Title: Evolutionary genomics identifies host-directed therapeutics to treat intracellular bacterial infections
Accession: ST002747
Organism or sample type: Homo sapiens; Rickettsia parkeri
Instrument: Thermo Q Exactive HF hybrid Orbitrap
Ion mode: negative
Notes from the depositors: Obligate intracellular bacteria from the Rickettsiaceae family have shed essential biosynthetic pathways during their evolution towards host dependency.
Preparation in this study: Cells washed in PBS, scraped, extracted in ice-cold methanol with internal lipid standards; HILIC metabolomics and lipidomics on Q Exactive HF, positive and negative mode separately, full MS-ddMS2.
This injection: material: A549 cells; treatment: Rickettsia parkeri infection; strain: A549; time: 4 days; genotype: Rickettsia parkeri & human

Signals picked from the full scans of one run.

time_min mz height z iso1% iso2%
4.45 347.7166 3.4e5 - - -
4.45 126.9222 3.2e5 - - -
4.45 343.7213 2.1e5 - - -
4.45 158.8449 1.7e5 - - -
4.45 379.6007 1.4e5 - - -
4.45 267.8504 1.3e5 - - -
4.45 146.9062 1.1e5 - - -
4.45 335.6504 9.9e4 - - -
4.46 220.7668 3.3e5 - - -
4.46 233.9319 2.2e5 - - -
4.46 127.0012 2.0e5 - - -
4.46 226.8470 1.9e5 - - -
4.46 224.8490 1.8e5 - - -
4.46 61.9882 1.1e6 - - -
4.46 277.7579 2.7e5 - - -
4.46 254.7339 2.5e5 - - -
4.47 222.7648 7.9e5 - - -
4.47 135.0105 2.0e5 - - -
4.47 275.7599 1.4e5 - - -
4.48 224.7628 6.0e5 - - -
4.48 231.8104 2.9e5 - - -
4.48 226.7609 1.3e5 - - -
4.48 91.0202 2.1e5 - - -
4.49 233.8082 3.1e5 - - -
4.49 89.0403 1.3e5 - - -
4.53 231.0444 3.2e5 1 11 -
4.53 185.0567 2.1e5 - - -
4.53 804.5770 1.1e5 1 53 -
4.53 135.0106 2.4e5 - - -
4.53 192.9286 1.4e5 - - -
4.54 180.8129 2.0e5 - - -
4.55 178.8152 4.9e5 - - -
4.55 176.8172 2.8e5 - - -
4.58 353.0490 5.8e5 1 21 -
4.58 776.5455 1.8e5 1 51 28
4.58 301.8927 1.0e5 - - -
4.59 130.0331 3.5e5 - - -
4.60 299.8956 1.4e5 - - -
4.60 195.0510 1.1e5 - - -
4.61 140.9859 1.7e5 - - -
4.61 336.8596 9.7e4 - - -
4.63 199.8049 5.8e5 - - -
4.67 270.9912 1.5e5 - - -
4.67 239.0537 1.1e5 - - -
4.67 127.0764 9.5e5 1 7 -
4.68 140.9860 1.9e5 - - -
4.68 260.9621 1.0e5 - - -
4.69 331.9080 1.1e5 - - -
4.69 333.9049 1.1e5 - - -
4.70 201.8020 1.2e5 - - -
4.70 195.8109 1.1e6 - - -
4.71 146.9385 1.1e6 - - -
4.71 197.8079 1.2e6 1 2 -
4.71 255.8222 5.6e5 - - -
4.71 136.8630 2.3e5 - - -
4.72 126.9049 1.0e6 - - -
4.72 259.8161 2.1e5 - - -
4.72 509.2885 1.6e5 - - -
4.72 198.0383 1.2e5 - - -
4.73 88.0404 7.1e5 - - -
4.73 214.8799 1.9e5 - - -
4.73 140.9859 1.8e5 - - -
4.73 275.9811 1.1e5 - - -
4.74 191.8550 1.5e5 - - -
4.74 132.8678 8.4e5 - - -
4.74 189.8580 8.0e5 - - -
4.74 164.8360 7.3e5 - - -
4.74 134.8651 6.3e5 - - -
4.74 257.8192 5.4e5 - - -
4.74 102.9487 2.2e5 - - -
4.74 189.9315 1.6e5 - - -
4.74 170.8707 1.4e5 - - -
4.74 141.8679 1.3e5 - - -
4.74 255.9236 9.9e4 - - -
4.75 90.9873 2.1e5 - - -
4.75 158.8466 1.6e5 - - -
4.75 528.2732 1.2e5 - - -
4.76 240.9109 9.9e4 - - -
4.80 111.0198 2.5e5 - - -
4.80 90.9883 2.0e5 - - -
4.82 157.0272 1.8e5 - - -
4.84 91.0050 1.8e5 - - -
4.84 397.1477 1.3e5 - - -
4.84 374.1205 4.9e5 - - -
4.85 288.9741 1.0e5 - - -
4.86 167.0560 9.6e5 1 7 -
4.86 90.9873 2.3e5 - - -
4.86 61.9882 1.2e6 - - -
4.86 418.0927 9.8e4 - - -
4.87 200.0563 1.6e5 - - -
4.87 127.0011 1.5e5 - - -
4.87 135.0252 1.5e5 - - -
4.88 135.0603 3.3e5 - - -
4.88 91.0192 2.4e5 - - -
4.88 333.0940 6.0e5 - - -
4.88 445.1035 2.0e5 1 21 -
4.88 388.9925 1.9e5 - - -
4.89 116.9285 4.8e5 - - -
4.89 201.0338 3.5e5 - - -
4.89 342.9870 3.5e5 - - -
